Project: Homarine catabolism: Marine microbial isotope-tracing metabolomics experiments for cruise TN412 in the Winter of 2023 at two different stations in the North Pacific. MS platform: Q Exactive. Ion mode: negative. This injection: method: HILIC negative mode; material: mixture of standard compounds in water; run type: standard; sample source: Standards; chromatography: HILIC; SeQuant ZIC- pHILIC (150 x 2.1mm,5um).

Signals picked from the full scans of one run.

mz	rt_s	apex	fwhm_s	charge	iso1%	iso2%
134.046	369	2.0e5	10	-	-	-
199.098	369	6.4e4	10	-	-	-
121.028	369	6.8e4	11	-	-	-
131.070	370	8.7e4	44	-	-	-
110.035	371	4.7e5	5	-	-	-
170.996	371	6.3e4	30	-	-	-
68.995	372	6.3e4	11	-	-	-
142.050	372	5.6e4	5	-	-	-
171.138	372	5.3e4	5	-	-	-
239.140	372	5.3e4	10	-	-	-
119.024	373	3.2e5	11	-	-	-
215.105	373	1.6e5	5	-	-	-
223.074	373	1.6e5	5	-	-	-
61.998	373	1.2e5	12	-	-	-
190.062	373	1.1e5	3	-	-	-
152.082	373	9.1e4	19	-	-	-
254.116	373	8.7e4	25	-	-	-
240.100	373	8.2e4	35	-	-	-
234.099	373	7.3e4	12	-	-	-
176.065	373	6.7e4	10	-	-	-
231.100	373	6.7e4	5	-	-	-
220.084	373	6.3e4	8	-	-	-
180.958	373	5.9e4	29	-	-	-
170.072	373	5.6e4	6	-	-	-
144.019	373	5.3e4	12	-	-	-
188.083	374	5.4e4	16	-	-	-
186.067	374	5.0e4	5	-	-	-
166.957	375	5.9e4	13	-	-	-
203.105	375	5.4e4	8	-	-	-
249.977	376	3.9e5	361	-	-	-
135.970	376	7.3e4	95	-	-	-
115.004	376	6.2e4	11	-	-	-
123.038	377	7.3e4	7	-	-	-
140.965	377	5.6e4	12	-	-	-
121.028	378	7.7e4	4	-	-	-
181.051	379	7.6e4	8	-	-	-
134.046	379	1.8e5	9	-	-	-
163.070	379	5.8e4	5	-	-	-
195.067	379	5.7e4	17	-	-	-
187.081	380	8.2e4	35	-	-	-
61.037	380	5.3e4	9	-	-	-
150.016	380	4.9e4	8	-	-	-
61.017	381	2.0e5	8	-	-	-
184.007	382	8.6e4	45	-	-	-
80.024	382	7.0e4	15	-	-	-
174.042	382	5.3e4	12	-	-	-
199.082	382	5.1e4	10	-	-	-
84.027	383	2.0e5	27	-	-	-
180.077	383	1.1e5	5	-	-	-
232.084	383	8.4e4	43	-	-	-
231.100	383	7.6e4	28	-	-	-
114.935	383	7.2e4	36	-	-	-
175.098	383	6.7e4	25	-	-	-
294.904	383	6.6e4	15	-	-	-
264.101	383	6.5e4	5	-	-	-
106.060	383	5.2e4	9	-	-	-
144.043	383	5.1e4	5	-	-	-
190.062	383	5.0e4	10	-	-	-
117.020	384	1.8e5	9	-	-	-
141.030	384	5.4e4	21	-	-	-
199.170	384	5.4e4	9	-	-	-
151.039	384	5.3e4	15	-	-	-
61.002	385	2.3e5	5	-	-	-
237.124	386	2.7e5	161	-	-	-
121.028	386	7.0e4	10	-	-	-
129.091	386	6.6e4	48	-	-	-
114.935	386	5.7e4	7	-	-	-
134.046	388	1.2e5	23	-	-	-
61.998	388	1.1e5	25	-	-	-
165.041	389	7.6e4	31	-	-	-
99.008	389	7.0e4	54	-	-	-
170.072	389	6.0e4	8	-	-	-
214.081	390	1.4e5	14	-	-	-
100.998	390	5.7e4	7	-	-	-
120.032	390	5.2e4	14	-	-	-
212.132	390	4.9e4	6	-	-	-
117.020	391	1.3e5	5	-	-	-
192.089	391	9.0e4	5	-	-	-
162.030	391	7.6e4	51	-	-	-
154.087	391	7.3e4	38	-	-	-
100.003	391	7.1e4	42	-	-	-
153.066	391	6.4e4	10	-	-	-
111.038	391	5.5e4	21	-	-	-
157.012	391	5.2e4	8	-	-	-
253.121	391	5.0e4	5	-	-	-
244.084	391	4.8e4	8	-	-	-
148.087	392	6.8e4	24	-	-	-
218.068	392	6.6e4	43	-	-	-
117.091	392	6.0e4	46	-	-	-
136.014	392	5.7e4	6	-	-	-
76.987	394	4.7e5	10	-	-	-
153.030	394	5.9e4	20	-	-	-
89.023	394	5.1e4	11	-	-	-
213.074	395	1.6e5	14	-	-	-
116.034	395	7.4e4	12	-	-	-
336.328	395	6.4e4	7	-	-	-
96.019	395	6.2e4	25	-	-	-
61.005	396	5.6e4	4	-	-	-
61.017	397	3.6e5	8	-	-	-
203.057	397	7.4e4	51	-	-	-
192.077	397	6.2e4	28	-	-	-
105.982	397	6.1e4	4	-	-	-
180.989	397	5.6e4	14	-	-	-
195.067	397	5.6e4	12	-	-	-
266.116	398	7.0e4	19	-	-	-
199.082	398	6.6e4	8	-	-	-
114.935	398	5.2e4	5	-	-	-
264.101	398	5.2e4	12	-	-	-
121.028	399	8.5e4	24	-	-	-
129.055	399	6.3e4	6	-	-	-
140.965	399	5.0e4	7	-	-	-
93.020	400	6.5e4	17	-	-	-
120.043	400	6.3e4	22	-	-	-
151.039	400	6.3e4	7	-	-	-
230.068	400	5.3e4	17	-	-	-
141.030	400	5.1e4	7	-	-	-
129.031	401	5.9e4	15	-	-	-
105.032	401	5.6e4	11	-	-	-
202.109	401	5.5e4	5	-	-	-
119.035	401	1.2e5	5	-	-	-
192.089	401	8.1e4	16	-	-	-
251.105	401	8.1e4	51	-	-	-
89.023	401	6.7e4	9	-	-	-
226.110	401	6.0e4	16	-	-	-
190.081	401	5.1e4	9	-	-	-
117.055	402	1.7e5	16	-	-	-
115.014	402	1.0e5	9	-	-	-
181.073	402	5.2e4	7	-	-	-
92.032	403	2.3e5	34	-	-	-
123.067	403	1.9e5	33	-	-	-
103.029	403	1.0e5	10	-	-	-
176.065	403	8.6e4	13	-	-	-
110.037	403	7.2e4	9	-	-	-
222.078	403	7.2e4	10	-	-	-
190.062	403	7.2e4	10	-	-	-
217.073	403	6.6e4	28	-	-	-
64.005	403	6.6e4	18	-	-	-
175.099	403	5.6e4	6	-	-	-
144.043	403	5.5e4	10	-	-	-
153.066	403	5.5e4	6	-	-	-
185.046	404	9.8e4	6	-	-	-
84.021	404	5.3e4	14	-	-	-
68.995	405	8.1e4	28	-	-	-
126.030	406	6.5e4	12	-	-	-
170.072	407	8.2e4	28	-	-	-
206.046	407	7.2e4	42	-	-	-
219.088	407	6.6e4	14	-	-	-
220.084	407	6.6e4	12	-	-	-
61.017	408	2.3e5	8	-	-	-
117.055	408	1.6e5	7	-	-	-
92.026	408	7.6e4	4	-	-	-
181.051	408	7.0e4	7	-	-	-
282.111	408	5.2e4	10	-	-	-
134.046	409	9.2e4	5	-	-	-
168.077	409	7.7e4	5	-	-	-
143.070	409	7.7e4	31	-	-	-
111.038	409	6.3e4	15	-	-	-
109.003	409	5.1e4	20	-	-	-
80.024	411	7.2e4	22	-	-	-
112.059	411	6.2e4	6	-	-	-
240.089	411	5.3e4	6	-	-	-
108.044	412	8.0e4	12	-	-	-
83.032	412	6.5e4	55	-	-	-
114.935	412	6.4e4	14	-	-	-
92.013	412	6.3e4	11	-	-	-
226.109	412	5.2e4	5	-	-	-
97.051	412	5.0e4	20	-	-	-
117.020	412	1.4e5	15	-	-	-
228.932	415	8.9e4	28	-	-	-
68.995	416	6.6e4	6	-	-	-
215.068	417	6.6e4	19	-	-	-
96.032	417	5.2e4	7	-	-	-
143.035	418	1.4e5	25	-	-	-
119.043	418	8.9e4	20	-	-	-
108.032	418	6.6e4	21	-	-	-
129.055	418	6.2e4	15	-	-	-
187.081	419	8.2e4	7	-	-	-
123.038	419	7.3e4	5	-	-	-
232.084	419	6.5e4	6	-	-	-
117.091	419	5.7e4	8	-	-	-
152.082	420	8.7e4	5	-	-	-
147.075	420	5.7e4	15	-	-	-
61.017	422	4.0e5	5	-	-	-
257.116	422	7.6e4	6	-	-	-
101.076	423	9.5e4	5	-	-	-
87.008	423	8.3e4	17	-	-	-
83.043	423	7.8e4	21	-	-	-
149.071	423	6.2e4	7	-	-	-
188.083	423	5.0e4	7	-	-	-
61.017	423	2.7e5	11	-	-	-
176.093	423	8.2e4	14	-	-	-
206.046	423	7.8e4	18	-	-	-
124.059	423	7.5e4	16	-	-	-
128.034	424	1.7e5	92	-	-	-
150.016	424	7.3e4	15	-	-	-
96.019	424	5.8e4	8	-	-	-
246.930	424	5.6e4	7	-	-	-
63.999	425	9.1e4	30	-	-	-
184.007	425	6.5e4	20	-	-	-
269.116	425	6.1e4	6	-	-	-
123.941	425	5.2e4	16	-	-	-
61.001	426	4.3e5	10	-	-	-
134.046	426	1.3e5	18	-	-	-
226.073	426	9.7e4	10	-	-	-
164.057	426	8.1e4	5	-	-	-
178.073	427	1.3e5	20	-	-	-
223.073	427	8.5e4	23	-	-	-
165.041	427	7.7e4	5	-	-	-
138.019	427	6.3e4	17	-	-	-
224.094	428	1.2e5	30	-	-	-
116.034	428	1.2e5	5	-	-	-
164.065	428	9.8e4	26	-	-	-
135.019	428	9.7e4	11	-	-	-
133.059	429	2.4e5	83	-	-	-
73.016	429	2.3e5	8	-	-	-
112.039	429	1.3e5	23	-	-	-
66.017	429	1.2e5	18	-	-	-
214.110	429	9.0e4	7	-	-	-
80.024	429	7.9e4	11	-	-	-
135.970	430	6.0e4	7	-	-	-
140.965	432	1.0e5	27	-	-	-
183.067	433	2.6e5	53	-	-	-
228.089	433	2.0e5	65	-	-	-
170.047	433	1.6e5	13	-	-	-
252.101	433	1.4e5	7	-	-	-
158.055	433	1.3e5	17	-	-	-
197.083	433	1.1e5	21	-	-	-
240.100	433	1.0e5	13	-	-	-
211.074	434	1.6e5	52	-	-	-
191.057	434	1.6e5	57	-	-	-
132.039	434	9.6e4	10	-	-	-
180.958	434	9.2e4	30	-	-	-
153.030	434	9.0e4	8	-	-	-
170.996	434	7.6e4	33	-	-	-
214.080	434	1.7e5	17	-	-	-
179.057	434	1.5e5	16	-	-	-
110.024	434	1.3e5	26	-	-	-
96.019	434	9.4e4	5	-	-	-
134.054	434	8.1e4	30	-	-	-
121.028	434	7.1e4	12	-	-	-
255.100	436	1.1e5	12	-	-	-
115.039	436	9.4e4	34	-	-	-
226.937	436	8.1e4	15	-	-	-
149.071	436	8.0e4	12	-	-	-
160.051	437	3.6e5	30	-	-	-
176.046	437	1.2e5	48	-	-	-
141.066	437	9.7e4	20	-	-	-
93.020	437	8.0e4	6	-	-	-
147.056	438	1.4e5	29	-	-	-
96.976	438	1.1e5	22	-	-	-
151.070	438	8.1e4	5	-	-	-
218.068	438	7.7e4	10	-	-	-
103.029	439	1.2e5	28	-	-	-
146.046	439	8.7e4	10	-	-	-
116.034	439	8.3e4	8	-	-	-
101.076	440	1.7e5	16	-	-	-
149.054	440	1.2e5	39	-	-	-
61.017	441	2.8e5	9	-	-	-
101.078	441	1.7e5	12	-	-	-
205.073	441	1.4e5	39	-	-	-
172.070	441	1.3e5	47	-	-	-
199.062	441	1.3e5	34	-	-	-
74.024	442	3.6e5	150	-	-	-
95.060	442	2.2e5	8	-	-	-
100.761	442	1.9e5	11	-	-	-
92.049	442	1.4e5	47	-	-	-
80.024	442	1.1e5	8	-	-	-
87.008	442	8.3e4	6	-	-	-
114.019	443	4.1e5	6	-	-	-
98.024	443	3.4e5	37	-	-	-
116.927	443	2.7e5	161	-	-	-
97.003	443	1.6e5	6	-	-	-
72.992	443	1.4e5	32	-	-	-
135.019	443	1.4e5	10	-	-	-
108.044	443	1.3e5	27	-	-	-
132.039	443	1.1e5	7	-	-	-
160.070	443	9.7e4	7	-	-	-
93.028	443	8.2e4	21	-	-	-
141.003	444	9.2e4	6	-	-	-
87.044	445	3.3e5	96	-	-	-
169.098	445	2.1e5	52	-	-	-
256.237	445	7.0e4	6	-	-	-
101.286	445	2.0e5	33	-	-	-
284.268	445	1.1e5	10	-	-	-
101.042	446	3.8e5	34	-	-	-
205.159	446	1.3e5	41	-	-	-
100.761	447	2.1e5	20	-	-	-
115.003	448	1.0e5	12	-	-	-
190.073	450	4.4e5	30	-	-	-
110.043	450	2.8e5	15	-	-	-
98.035	450	2.6e5	38	-	-	-
123.019	450	2.4e5	6	-	-	-
151.051	450	2.2e5	4	-	-	-
93.045	450	2.1e5	26	-	-	-
214.080	450	1.7e5	8	-	-	-
112.039	450	1.7e5	12	-	-	-
179.057	450	1.6e5	10	-	-	-
85.040	450	1.6e5	5	-	-	-
84.008	450	1.3e5	85	-	-	-
152.082	450	1.1e5	19	-	-	-
165.041	450	1.0e5	22	-	-	-
135.019	450	7.6e4	6	-	-	-
120.019	451	2.1e5	10	-	-	-
150.030	451	1.8e5	38	-	-	-
149.082	451	1.2e5	39	-	-	-
100.970	452	3.6e5	5	-	-	-
71.013	452	2.7e5	41	-	-	-
213.074	452	1.8e5	10	-	-	-
168.049	452	1.4e5	38	-	-	-
218.105	452	1.3e5	26	-	-	-
137.071	452	1.2e5	26	-	-	-
110.024	452	1.2e5	36	-	-	-
284.081	452	9.7e4	11	-	-	-
134.046	452	7.7e4	10	-	-	-
104.031	452	7.7e4	8	-	-	-
61.017	453	3.7e5	4	-	-	-
101.076	453	2.7e5	7	-	-	-
168.033	453	1.8e5	11	-	-	-
121.028	453	8.5e4	35	-	-	-
96.959	454	3.9e5	13	-	-	-
137.046	454	1.7e5	12	-	-	-
152.001	454	1.4e5	16	-	-	-
244.050	455	4.1e5	13	-	-	-
118.941	455	2.2e5	13	-	-	-
139.050	455	1.7e5	61	-	-	-
158.035	455	1.2e5	29	-	-	-
79.956	455	9.7e4	8	-	-	-
226.933	455	9.4e4	15	-	-	-
215.094	455	8.0e4	22	-	-	-
215.068	455	7.7e4	6	-	-	-
158.934	455	7.1e4	9	-	-	-
167.057	455	1.6e5	34	-	-	-
214.080	455	1.5e5	43	-	-	-
187.062	456	3.8e5	6	-	-	-
61.115	456	2.4e5	51	-	-	-
172.051	456	1.9e5	5	-	-	-
170.046	456	1.2e5	23	-	-	-
187.073	456	1.1e5	27	-	-	-
189.089	456	9.9e4	26	-	-	-
178.073	456	9.2e4	37	-	-	-
131.061	456	9.1e4	24	-	-	-
251.105	456	7.6e4	5	-	-	-
61.001	457	5.1e5	59	-	-	-
108.039	457	2.9e5	11	-	-	-
89.023	457	1.2e5	38	-	-	-
149.054	457	1.1e5	17	-	-	-
103.029	457	9.1e4	21	-	-	-
117.055	458	9.6e4	7	-	-	-
151.070	459	7.7e4	22	-	-	-
224.094	460	8.6e4	6	-	-	-
135.019	461	1.1e5	23	-	-	-
123.030	461	8.5e4	32	-	-	-
134.071	462	4.9e5	33	-	-	-
97.040	462	4.4e5	42	-	-	-
137.035	462	3.9e5	51	-	-	-
125.035	462	3.9e5	36	-	-	-
161.046	462	3.8e5	21	-	-	-
146.035	462	3.3e5	26	-	-	-
104.024	462	3.2e5	16	-	-	-
166.061	462	2.7e5	10	-	-	-
84.019	462	2.7e5	8	-	-	-
164.046	462	2.4e5	32	-	-	-
188.057	462	2.2e5	6	-	-	-
113.035	462	2.1e5	71	-	-	-
76.003	462	2.1e5	18	-	-	-
127.050	462	2.0e5	38	-	-	-
99.008	462	1.6e5	41	-	-	-
146.054	462	1.6e5	16	-	-	-
115.050	462	1.5e5	13	-	-	-
241.084	462	1.3e5	28	-	-	-
229.084	462	1.3e5	19	-	-	-
119.035	462	1.2e5	22	-	-	-
176.094	462	1.1e5	34	-	-	-
134.059	462	1.1e5	25	-	-	-
61.027	462	1.1e5	34	-	-	-
100.003	462	1.0e5	21	-	-	-
126.030	462	9.1e4	6	-	-	-
125.071	462	9.0e4	22	-	-	-
78.918	462	8.9e4	10	-	-	-
139.062	462	8.4e4	39	-	-	-
189.078	463	5.0e5	26	-	-	-
99.019	463	4.0e5	28	-	-	-
152.046	463	2.7e5	24	-	-	-
138.030	463	2.3e5	22	-	-	-
204.089	463	2.0e5	19	-	-	-
96.008	463	1.9e5	54	-	-	-
85.040	463	1.4e5	12	-	-	-
237.089	463	1.2e5	23	-	-	-
193.073	463	1.2e5	18	-	-	-
176.057	463	1.1e5	32	-	-	-
112.051	463	1.1e5	17	-	-	-
226.073	463	1.0e5	16	-	-	-
87.008	463	9.8e4	21	-	-	-
162.030	463	9.0e4	28	-	-	-
219.088	463	8.8e4	14	-	-	-
61.036	463	8.7e4	8	-	-	-
174.078	464	3.1e5	26	-	-	-
101.077	464	1.6e5	19	-	-	-
199.062	464	1.3e5	12	-	-	-
96.044	464	1.2e5	37	-	-	-
